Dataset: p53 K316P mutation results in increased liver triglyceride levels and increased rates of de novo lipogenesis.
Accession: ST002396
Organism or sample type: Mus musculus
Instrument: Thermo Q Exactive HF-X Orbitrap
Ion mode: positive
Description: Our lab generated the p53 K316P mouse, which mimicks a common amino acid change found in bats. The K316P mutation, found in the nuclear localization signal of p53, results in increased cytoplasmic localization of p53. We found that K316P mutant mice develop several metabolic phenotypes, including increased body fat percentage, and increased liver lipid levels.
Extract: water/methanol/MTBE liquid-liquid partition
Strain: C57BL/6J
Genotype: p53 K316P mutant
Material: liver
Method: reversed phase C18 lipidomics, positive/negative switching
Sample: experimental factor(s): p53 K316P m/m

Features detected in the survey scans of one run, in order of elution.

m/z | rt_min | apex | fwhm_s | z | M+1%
1387.267 | 16.48 | 9.2e5 | 11 | 1 | 120
785.738 | 16.48 | 7.1e5 | 6 | - | -
971.886 | 16.48 | 6.5e5 | 34 | - | -
1457.355 | 16.48 | 5.0e5 | 6 | - | -
1268.141 | 16.51 | 1.4e7 | 7 | 1 | 104
1284.117 | 16.51 | 1.1e7 | 10 | 1 | 107
1056.992 | 16.51 | 4.0e6 | 10 | 1 | 73
1030.975 | 16.51 | 2.9e6 | 14 | 1 | 77
1090.008 | 16.51 | 2.2e6 | 7 | 1 | 77
953.886 | 16.51 | 1.7e6 | 11 | 1 | 61
1164.085 | 16.51 | 1.6e6 | 7 | 1 | 82
681.634 | 16.51 | 1.4e6 | 6 | - | -
890.890 | 16.51 | 1.4e6 | 13 | - | -
1233.145 | 16.51 | 1.3e6 | 6 | 1 | 83
891.829 | 16.51 | 1.1e6 | 10 | 1 | 89
1951.053 | 16.51 | 1.1e6 | 8 | 2 | 133
818.763 | 16.51 | 1.1e6 | 6 | - | -
750.559 | 16.51 | 9.8e5 | 114 | - | -
1159.055 | 16.51 | 9.3e5 | 8 | 1 | 76
917.841 | 16.51 | 9.0e5 | 17 | - | -
947.882 | 16.51 | 8.6e5 | 34 | - | -
765.578 | 16.51 | 8.1e5 | 95 | - | -
1008.742 | 16.51 | 7.1e5 | 77 | - | -
399.359 | 16.51 | 7.0e5 | 93 | - | -
1682.241 | 16.51 | 6.2e5 | 49 | - | -
564.608 | 16.51 | 5.4e5 | 71 | - | -
626.523 | 16.51 | 5.1e5 | 22 | - | -
1109.023 | 16.53 | 3.5e6 | 8 | 1 | 81
1299.124 | 16.53 | 1.5e6 | 10 | 1 | 69
749.696 | 16.53 | 1.3e6 | 6 | - | -
817.760 | 16.53 | 1.2e6 | 7 | - | -
1803.645 | 16.53 | 1.2e6 | 36 | 1 | 134
972.893 | 16.53 | 9.1e5 | 33 | 1 | 75
1028.963 | 16.53 | 8.8e5 | 6 | - | -
783.725 | 16.53 | 7.8e5 | 11 | - | -
469.404 | 16.53 | 5.8e5 | 71 | - | -
457.071 | 16.53 | 5.8e5 | 75 | - | -
556.443 | 16.53 | 5.2e5 | 17 | - | -
1064.939 | 16.55 | 2.8e6 | 10 | 1 | 71
296.295 | 16.55 | 1.7e6 | 142 | - | -
1133.040 | 16.55 | 7.8e5 | 6 | - | -
1161.035 | 16.55 | 7.4e5 | 6 | - | -
975.955 | 16.55 | 7.3e5 | 7 | - | -
1047.910 | 16.55 | 7.1e5 | 6 | - | -
731.692 | 16.55 | 6.5e5 | 10 | - | -
920.860 | 16.55 | 6.1e5 | 57 | - | -
1096.795 | 16.55 | 5.5e5 | 66 | - | -
566.623 | 16.55 | 5.1e5 | 7 | - | -
909.866 | 16.55 | 4.8e5 | 40 | - | -
1004.959 | 16.58 | 3.8e6 | 10 | 1 | 72
1090.954 | 16.58 | 3.8e6 | 8 | 1 | 89
1273.106 | 16.58 | 1.6e6 | 13 | 1 | 101
864.875 | 16.58 | 1.1e6 | 13 | - | -
1573.419 | 16.58 | 8.6e5 | 17 | 1 | 115
1074.925 | 16.58 | 8.4e5 | 15 | - | -
1907.511 | 16.58 | 7.8e5 | 7 | 2 | 118
591.608 | 16.58 | 7.8e5 | 14 | - | -
964.715 | 16.58 | 7.6e5 | 99 | - | -
535.473 | 16.58 | 6.9e5 | 80 | - | -
1094.984 | 16.60 | 6.8e6 | 8 | 1 | 81
1077.959 | 16.60 | 6.3e6 | 8 | 1 | 86
675.665 | 16.60 | 3.2e6 | 8 | 1 | 54
1147.036 | 16.60 | 2.1e6 | 10 | 1 | 79
948.934 | 16.60 | 1.7e6 | 7 | 1 | 72
1099.940 | 16.60 | 1.7e6 | 7 | 1 | 75
1165.064 | 16.60 | 1.4e6 | 7 | 1 | 87
656.583 | 16.60 | 1.1e6 | 108 | - | -
705.675 | 16.60 | 9.5e5 | 8 | - | -
1239.195 | 16.60 | 8.2e5 | 20 | 1 | 77
1135.030 | 16.60 | 7.3e5 | 18 | - | -
978.942 | 16.62 | 1.9e6 | 13 | 1 | 62
1179.078 | 16.62 | 1.9e6 | 8 | 1 | 71
1247.088 | 16.62 | 1.2e6 | 7 | 1 | 80
1177.060 | 16.62 | 8.8e5 | 13 | 1 | 104
819.699 | 16.62 | 7.8e5 | 7 | - | -
1052.769 | 16.62 | 5.6e5 | 66 | - | -
835.605 | 16.62 | 4.7e5 | 57 | - | -
649.650 | 16.65 | 4.4e6 | 7 | 1 | 48
1076.951 | 16.65 | 1.2e6 | 6 | - | -
622.622 | 16.65 | 6.2e5 | 7 | - | -
538.491 | 16.65 | 5.7e5 | 24 | - | -
878.892 | 16.65 | 5.0e5 | 10 | - | -
904.910 | 16.65 | 5.0e5 | 10 | - | -
793.686 | 16.67 | 1.8e7 | 8 | 1 | 61
1049.927 | 16.67 | 1.6e7 | 8 | 1 | 75
1151.048 | 16.67 | 1.0e7 | 10 | 1 | 89
1071.909 | 16.67 | 9.1e6 | 8 | 1 | 79
1137.032 | 16.67 | 8.1e6 | 10 | 1 | 85
537.446 | 16.67 | 2.8e6 | 8 | 1 | 45
771.723 | 16.67 | 2.3e6 | 8 | 1 | 52
1087.881 | 16.67 | 1.9e6 | 8 | 1 | 75
321.258 | 16.67 | 8.4e5 | 6 | - | -
669.561 | 16.67 | 8.1e5 | 7 | - | -
1213.179 | 16.67 | 7.9e5 | 8 | 1 | 101
859.762 | 16.67 | 7.4e5 | 13 | - | -
1219.135 | 16.67 | 5.8e5 | 10 | - | -
1097.023 | 16.69 | 2.8e7 | 8 | 1 | 83
1044.991 | 16.69 | 9.3e6 | 11 | 1 | 69
797.739 | 16.69 | 5.1e6 | 10 | 1 | 65
799.753 | 16.69 | 4.0e6 | 8 | 1 | 48
